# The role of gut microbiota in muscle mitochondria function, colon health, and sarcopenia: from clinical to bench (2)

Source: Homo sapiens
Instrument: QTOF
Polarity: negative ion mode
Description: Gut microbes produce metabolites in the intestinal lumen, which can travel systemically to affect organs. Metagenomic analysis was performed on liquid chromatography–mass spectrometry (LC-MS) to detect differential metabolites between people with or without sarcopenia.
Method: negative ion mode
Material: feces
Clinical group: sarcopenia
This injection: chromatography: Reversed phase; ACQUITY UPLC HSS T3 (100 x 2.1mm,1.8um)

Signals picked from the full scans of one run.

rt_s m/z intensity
711 174.967 3.5e2
713 339.199 3.4e2
713 628.870 2.7e2
714 770.861 4.8e2
715 307.263 3.6e2
716 284.931 6.6e2
716 1036.991 6.1e2
717 634.888 5.7e2
718 269.248 4.8e2
718 136.867 3.1e2
720 112.932 2.8e2
720 786.838 3.5e2
721 114.990 3.3e2
722 248.906 4.6e2
723 137.891 3.8e2
723 174.967 3.6e2
724 955.965 2.6e2
724 156.944 7.5e2
724 60.988 5.5e2
724 485.279 4.3e2
724 325.183 3.1e2
725 197.963 9.6e2
725 103.977 8.0e2
725 523.303 7.4e2
725 201.906 7.2e2
725 307.263 6.6e2
725 97.931 5.7e2
725 549.317 5.8e2
725 79.958 4.9e2
725 483.272 3.2e2
726 509.286 9.7e2
726 445.253 6.6e2
726 467.276 8.6e2
726 138.019 5.1e2
727 255.232 8.5e2
727 181.072 3.4e2
728 381.008 1.1e3
728 395.273 7.5e2
728 269.248 7.0e2
728 538.995 6.4e2
728 254.997 5.2e2
729 157.035 1.2e3
729 599.004 8.4e2
729 346.011 8.3e2
729 397.008 6.1e2
729 696.981 4.5e2
729 202.988 4.1e2
729 361.988 8.6e2
729 694.961 8.1e2
729 756.993 6.0e2
729 616.979 5.5e2
729 412.985 4.7e2
730 674.990 1.2e3
730 536.972 1.2e3
730 334.974 6.9e2
730 129.024 5.0e2
730 930.958 3.7e2
730 776.963 3.0e2
730 708.940 1.2e3
730 377.966 1.0e3
730 848.956 9.0e2
730 174.993 8.6e2
730 710.936 6.0e2
730 554.946 5.1e2
730 866.927 4.9e2
730 396.957 4.5e2
730 618.974 3.9e2
730 792.941 3.8e2
730 982.899 3.6e2
730 190.984 3.1e2
730 476.962 3.1e2
731 368.922 9.4e2
731 632.955 8.7e2
731 238.969 7.7e2
731 790.943 7.1e2
731 156.982 7.0e2
731 414.928 6.6e2
731 176.985 6.4e2
731 568.926 5.1e2
731 652.923 4.3e2
731 570.921 4.1e2
731 177.958 3.6e2
731 370.918 7.2e2
731 131.972 5.9e2
731 388.888 5.3e2
731 350.947 4.9e2
731 352.942 4.2e2
731 395.939 3.4e2
732 270.974 1.1e3
732 175.963 9.3e2
732 474.966 8.6e2
732 239.945 4.9e2
732 372.886 4.7e2
732 386.891 4.5e2
732 415.907 4.2e2
732 240.969 3.5e2
732 212.927 8.6e2
733 379.961 9.8e2
733 413.911 6.3e2
733 231.978 4.7e2
